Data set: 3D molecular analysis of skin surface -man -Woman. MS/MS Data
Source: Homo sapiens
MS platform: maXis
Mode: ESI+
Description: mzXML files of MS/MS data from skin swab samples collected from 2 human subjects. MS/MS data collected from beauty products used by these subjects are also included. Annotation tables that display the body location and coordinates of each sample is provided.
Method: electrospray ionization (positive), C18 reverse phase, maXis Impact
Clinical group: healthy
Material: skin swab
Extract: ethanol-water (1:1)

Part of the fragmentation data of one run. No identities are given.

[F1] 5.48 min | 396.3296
mz         norm. int.
394.2947   999
253.7238   854
288.1060   825
318.1290   825
378.2521   825
259.2117   810
280.0861   753
379.2552   753
327.1437   738
362.1939   724

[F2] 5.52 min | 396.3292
mz         norm. int.
337.1058   999
385.0752   866
394.2279   852
158.0676   705
269.1380   705
311.1223   631
341.2144   617
186.8228   602
363.2513   602
197.1511   587

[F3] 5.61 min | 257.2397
mz         norm. int.
161.1336   999
91.0543    880
166.0959   835
240.2271   835
152.0463   776
241.1687   776
237.2261   746
149.1329   716
207.0351   716
187.0650   701

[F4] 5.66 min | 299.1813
mz         norm. int.
284.2960   999
266.2825   212
281.1387   189
239.2412   157
127.0221   140
281.2099   132
239.0904   129
282.2822   129
139.1076   120
136.0800   115

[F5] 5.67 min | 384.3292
mz         norm. int.
325.2370   999
241.2153   379
343.1347   279
300.0808   259
326.2368   244
357.2346   236
347.1512   221
382.7592   205
132.9846   194
145.1116   186

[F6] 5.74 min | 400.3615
mz         norm. int.
281.2479   999
282.2545   289
398.3394   207
397.7843   128
283.1788   123
391.6954   121
113.0584   112
210.0469   112
239.0534   112
338.3826   112

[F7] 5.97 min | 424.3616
mz         norm. int.
308.2941   999
401.2365   438
383.7640   423
140.0667   401
108.0886   379
157.0833   372
353.7187   372
133.0847   365
185.0481   365
241.9852   357

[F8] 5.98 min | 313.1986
mz         norm. int.
125.1004   999
298.3101   968
95.0916    828
297.3120   828
132.0865   812
140.9962   749
196.0488   734
196.0739   718
240.0604   718
311.1709   671

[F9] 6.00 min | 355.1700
mz         norm. int.
313.1809   999
338.3388   946
314.1833   919
269.2511   840
296.2991   769
353.2602   743
311.1188   495
263.2442   477
334.8409   442
251.0492   433

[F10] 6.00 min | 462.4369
mz         norm. int.
213.1645   999
218.1413   982
88.0768    929
271.1496   841
312.3311   824
460.2219   824
292.0648   771
447.3434   753
404.6882   736
268.3029   718

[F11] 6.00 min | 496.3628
mz         norm. int.
184.0762   999
478.3264   718
375.1930   445
188.9067   422
494.3364   422
339.6613   414
457.1729   398
478.3750   398
245.1474   390
436.2340   390

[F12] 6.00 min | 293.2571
mz         norm. int.
160.1337   999
273.2124   177
257.9733   130
102.0955   119
151.9800   114
158.1301   107
161.1431   105
189.1311   105
142.1304   93
143.0834   93

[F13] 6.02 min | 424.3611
mz         norm. int.
308.2971   999
219.1006   206
93.0707    190
307.2550   180
144.1040   171
305.3505   168
342.2114   164
421.7137   164
117.0563   161
351.0627   158

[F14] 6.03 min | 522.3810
mz         norm. int.
520.3037   999
520.8180   949
184.0760   791
520.6318   702
519.5834   603
501.0981   554
519.9552   554
221.1496   534
516.6029   534
499.9449   524

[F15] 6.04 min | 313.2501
mz         norm. int.
311.1894   999
117.0757   545
223.1784   512
277.7032   453
271.1331   428
177.0529   420
233.2247   420
135.0464   395
183.9048   386
221.1436   386

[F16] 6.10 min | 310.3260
mz         norm. int.
271.2708   999
203.1165   920
159.1026   888
104.0573   777
263.2031   698
156.0676   666
249.2174   666
280.3029   666
273.1821   650
153.0343   634

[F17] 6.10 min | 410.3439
mz         norm. int.
343.1802   999
403.2403   932
364.1774   915
391.3172   899
362.1750   882
323.1892   832
387.2064   832
408.7417   816
349.2083   799
354.2804   782

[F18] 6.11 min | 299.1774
mz         norm. int.
282.3219   999
245.1904   979
282.2884   919
127.1587   879
245.2278   860
283.2622   819
219.2094   759
257.2545   759
209.9313   739
228.9290   739

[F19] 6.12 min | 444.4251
mz         norm. int.
442.7481   999
137.1288   964
413.6728   964
146.1128   946
138.1374   929
385.9424   911
338.3573   842
330.7746   806
361.1605   806
382.3618   806

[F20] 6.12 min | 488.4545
mz         norm. int.
256.9736   999
299.0989   999
264.1821   979
383.1794   960
470.2744   960
234.1981   940
405.1925   940
145.1042   921
314.2822   921
333.0042   901

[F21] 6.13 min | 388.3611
mz         norm. int.
283.2635   999
195.0359   417
244.1414   417
329.2779   401
386.3047   378
365.1729   370
260.1929   338
284.2679   330
285.2620   330
180.9802   315

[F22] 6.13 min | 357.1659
mz         norm. int.
314.1834   999
105.8698   953
105.0380   802
129.0711   772
349.7252   742
296.3245   696
341.3135   696
339.3440   666
293.8495   636
297.3016   636

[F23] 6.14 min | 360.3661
mz         norm. int.
243.0792   999
300.1841   999
317.1890   928
329.7115   838
343.3351   785
342.3382   749
302.6752   731
106.0255   713
162.1012   713
324.3351   696

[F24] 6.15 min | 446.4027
mz         norm. int.
444.4048   999
444.3695   511
338.3394   484
283.2697   285
304.1970   258
438.7397   242
216.9261   226
388.1389   218
331.2309   214
338.3971   186

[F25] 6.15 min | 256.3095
mz         norm. int.
236.1575   999
216.1208   768
121.1041   722
183.0772   707
185.1808   707
221.0430   676
231.1657   646
237.2229   538
229.7609   507
243.1630   492

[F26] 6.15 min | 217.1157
mz         norm. int.
195.1054   999
158.0751   704
198.9126   704
128.9943   655
215.0689   655
128.1639   377
205.2407   213

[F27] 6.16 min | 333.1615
mz         norm. int.
212.9818   999
331.1775   764
119.0891   720
291.1917   705
265.1441   661
282.0114   661
170.0718   647
313.1830   647
217.0876   617
210.0845   573

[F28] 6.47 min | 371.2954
mz         norm. int.
309.3557   999
114.9494   927
329.1914   884
354.3254   856
310.3120   842
328.6609   813
254.2426   742
274.2222   728
369.2184   699
319.2979   670

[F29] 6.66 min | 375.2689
mz         norm. int.
373.3519   999
319.6678   208
318.7150   197
284.9564   190
372.3487   190
227.0751   186
217.1637   182
229.1430   168
242.2144   164
309.0583   164

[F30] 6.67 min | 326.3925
mz         norm. int.
285.2836   999
211.1789   650
265.2638   612
231.0296   574
247.2403   574
214.9843   487
273.1457   450
211.1442   437
323.0891   425
267.2608   412

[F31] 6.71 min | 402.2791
mz         norm. int.
399.3083   999
400.3107   677
344.1099   419
365.9569   400
307.1755   393
399.2597   387
133.9871   367
283.2088   361
318.2036   354
355.1162   354

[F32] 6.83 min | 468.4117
mz         norm. int.
451.3660   999
465.7746   989
466.2761   901
465.2796   852
133.0915   842
283.1922   813
257.2430   696
408.3300   656
385.1729   627
345.1371   568

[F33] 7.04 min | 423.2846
mz         norm. int.
255.2350   999
263.2773   730
385.1687   655
420.7537   558
385.2625   526
133.0901   515
177.1323   515
344.2057   515
387.7507   515
157.1032   505

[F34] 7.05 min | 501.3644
mz         norm. int.
499.3685   999
132.0796   746
281.2462   746
445.2789   710
499.3130   698
221.0814   614
444.6996   614
451.2534   614
296.1224   602
168.1074   578

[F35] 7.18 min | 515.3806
mz         norm. int.
513.3500   999
509.8362   894
466.9105   854
237.2292   815
445.2920   736
366.2655   710
258.1461   618
512.3331   604
505.3347   565
199.0980   552

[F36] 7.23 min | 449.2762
mz         norm. int.
369.2979   999
370.2992   363
447.4064   97
341.6850   83
372.3228   73
402.7887   71
431.3389   66
423.2597   65
369.2343   64
447.2043   59

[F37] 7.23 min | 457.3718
mz         norm. int.
413.6810   999
355.2961   925
330.2248   814
455.4441   777
203.1789   758
205.1608   740
245.2248   740
455.2725   740
449.8933   722
455.3974   722

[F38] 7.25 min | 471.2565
mz         norm. int.
391.3547   999
469.3839   926
121.0646   554
364.8230   536
154.0773   527
388.0916   518
208.9751   481
278.1941   463
133.0832   454
147.1200   454

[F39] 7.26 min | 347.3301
mz         norm. int.
345.1699   999
262.1772   982
255.8423   835
308.2084   819
345.2272   770
306.0948   737
345.1030   737
308.6767   590
279.9028   573
249.1010   197

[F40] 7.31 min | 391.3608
mz         norm. int.
195.1176   999
128.0243   615
156.1469   527
337.3290   527
267.1112   505
347.2883   483
353.2773   472
389.1266   461
268.2084   439
285.2790   439

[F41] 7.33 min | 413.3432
mz         norm. int.
411.3060   999
411.3440   879
295.2566   816
325.3069   503
322.1273   416
343.2206   384
255.2284   368
368.1948   360
326.2012   344
330.4019   336

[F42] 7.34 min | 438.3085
mz         norm. int.
418.3445   999
427.8163   905
307.6811   877
377.0221   742
395.3110   702
436.3257   702
211.1151   689
338.1882   675
372.2343   675
435.8025   661

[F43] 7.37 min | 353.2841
mz         norm. int.
263.1772   999
99.0678    685
324.1916   595
203.0881   572
312.6650   572
189.9228   527
218.1735   505
232.1470   494
293.1778   494
199.0292   471

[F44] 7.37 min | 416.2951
mz         norm. int.
413.3228   999
414.3947   594
414.3277   567
414.2654   376
413.2601   251
325.3177   242
414.4260   228
104.1060   223
299.1850   223
196.0851   218

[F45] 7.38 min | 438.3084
mz         norm. int.
435.3625   999
216.0389   833
263.1740   819
123.1228   708
133.0857   638
252.1570   638
273.2179   625
310.2312   625
129.9884   610
342.1486   583

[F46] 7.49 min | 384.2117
mz         norm. int.
272.0660   999
368.3845   906
273.0703   326
228.0766   321
369.3934   321
321.3386   290
382.1790   285
324.3636   274
338.3531   274
240.7670   269

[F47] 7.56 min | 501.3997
mz         norm. int.
133.0856   999
283.2639   905
247.1795   687
441.2263   677
284.2643   624
266.1655   583
460.0297   583
248.1723   572
261.1537   552
282.0545   552

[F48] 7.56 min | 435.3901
mz         norm. int.
283.2646   999
239.1531   628
133.0877   615
247.1657   608
117.0908   363
177.1139   342
97.9243    335
170.9967   335
259.1668   335
239.2334   314

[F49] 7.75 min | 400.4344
mz         norm. int.
279.2971   999
359.0041   825
283.2635   793
298.9508   761
360.0002   746
161.0942   714
311.2931   714
364.3924   714
380.3890   714
111.8574   698

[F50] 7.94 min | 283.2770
mz         norm. int.
265.2512   999
181.1595   522
247.2432   411
163.1484   355
123.1155   299
152.1590   237
248.2547   226
149.1400   223
153.1285   212
121.1008   209

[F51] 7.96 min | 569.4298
mz         norm. int.
311.2902   999
567.3227   790
523.4503   753
122.0959   703
345.2364   691
266.2529   617
566.8325   605
315.2777   580
217.1077   555
468.9540   555

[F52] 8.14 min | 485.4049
mz         norm. int.
483.3711   999
483.2310   525
250.1825   452
372.2495   444
482.3609   444
210.0148   414
483.8174   385
387.1863   363
398.2679   341
233.1727   333

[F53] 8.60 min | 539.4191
mz         norm. int.
272.2035   999
537.4156   736
217.1225   727
536.6685   526
272.7014   517
518.3228   500
536.3376   491
250.1827   482
301.2227   465
447.2463   447

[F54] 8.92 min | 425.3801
mz         norm. int.
270.3167   999
330.1166   937
394.2835   812
299.3468   796
200.2397   671
388.3902   671
423.3994   671
270.9729   640
359.1405   640
214.2527   609

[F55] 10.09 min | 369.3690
mz         norm. int.
285.2646   999
161.1317   738
119.0960   648
229.1934   585
126.1372   576
122.9304   504
193.1944   459
233.2199   459
147.1152   450
239.1418   423

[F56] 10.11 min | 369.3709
mz         norm. int.
135.1186   999
147.1189   999
243.2109   951
262.2780   746
154.9055   722
111.1196   698
258.2378   674
331.2589   662
121.1037   638
215.1821   638

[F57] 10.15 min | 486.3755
mz         norm. int.
353.9828   999
420.8446   999
226.9504   934
174.0325   912
353.2700   890
420.9181   847
471.9565   782
285.9981   738
284.9424   695
197.9274   673
